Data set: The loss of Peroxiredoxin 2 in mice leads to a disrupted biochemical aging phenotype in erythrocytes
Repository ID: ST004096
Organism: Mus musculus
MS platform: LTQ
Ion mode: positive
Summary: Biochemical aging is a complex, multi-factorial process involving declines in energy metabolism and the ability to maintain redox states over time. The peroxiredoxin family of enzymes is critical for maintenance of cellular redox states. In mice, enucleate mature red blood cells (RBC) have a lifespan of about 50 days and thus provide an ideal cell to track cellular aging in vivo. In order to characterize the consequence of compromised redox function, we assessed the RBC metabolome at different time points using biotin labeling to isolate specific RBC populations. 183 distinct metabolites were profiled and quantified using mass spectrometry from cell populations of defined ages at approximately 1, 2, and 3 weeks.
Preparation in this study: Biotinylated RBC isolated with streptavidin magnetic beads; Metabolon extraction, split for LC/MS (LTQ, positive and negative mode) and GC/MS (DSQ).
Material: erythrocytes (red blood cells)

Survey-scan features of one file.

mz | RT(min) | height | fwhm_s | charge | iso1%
709.4 | 5.62 | 8.5e3 | 6 | - | -
790.6 | 5.63 | 2.5e4 | 7 | - | -
497.4 | 5.63 | 2.4e4 | 3 | - | -
300.2 | 5.63 | 2.1e4 | 2 | - | -
614.5 | 5.63 | 1.6e4 | 4 | - | -
490.1 | 5.63 | 1.5e4 | 4 | - | -
543.3 | 5.63 | 1.2e4 | 5 | - | -
890.7 | 5.63 | 1.2e4 | 2 | - | -
529.4 | 5.63 | 1.2e4 | 2 | - | -
248.2 | 5.63 | 1.0e4 | 1 | - | -
275.2 | 5.63 | 6.5e3 | 5 | - | -
891.5 | 5.63 | 3.5e4 | 3 | - | -
526.3 | 5.63 | 2.1e4 | 4 | - | -
541.3 | 5.63 | 1.7e4 | 2 | - | -
773.4 | 5.63 | 1.5e4 | 1 | - | -
808.4 | 5.63 | 1.4e4 | 4 | - | -
688.2 | 5.63 | 1.3e4 | 2 | - | -
913.2 | 5.63 | 9.1e3 | 2 | - | -
194.2 | 5.63 | 8.3e3 | 4 | - | -
291.2 | 5.63 | 7.5e3 | 8 | - | -
538.3 | 5.63 | 7.5e3 | 4 | - | -
474.3 | 5.63 | 7.0e3 | 5 | - | -
510.5 | 5.64 | 3.9e4 | 2 | - | -
532.2 | 5.64 | 3.3e4 | 2 | 1 | 38
899.8 | 5.64 | 3.2e4 | 4 | - | -
708.5 | 5.64 | 2.2e4 | 3 | - | -
896.5 | 5.64 | 2.2e4 | 5 | - | -
570.4 | 5.64 | 1.7e4 | 2 | - | -
539.6 | 5.64 | 1.7e4 | 3 | - | -
467.5 | 5.64 | 1.3e4 | 2 | - | -
512.3 | 5.64 | 1.2e4 | 5 | - | -
472.0 | 5.64 | 1.1e4 | 3 | - | -
879.9 | 5.64 | 1.1e4 | 3 | - | -
843.4 | 5.64 | 7.8e3 | 5 | - | -
850.6 | 5.64 | 7.5e3 | 4 | - | -
468.3 | 5.65 | 2.7e4 | 2 | - | -
298.3 | 5.65 | 1.8e4 | 5 | - | -
336.8 | 5.65 | 1.7e4 | 4 | - | -
693.3 | 5.65 | 1.1e4 | 4 | - | -
886.2 | 5.65 | 1.1e4 | 3 | - | -
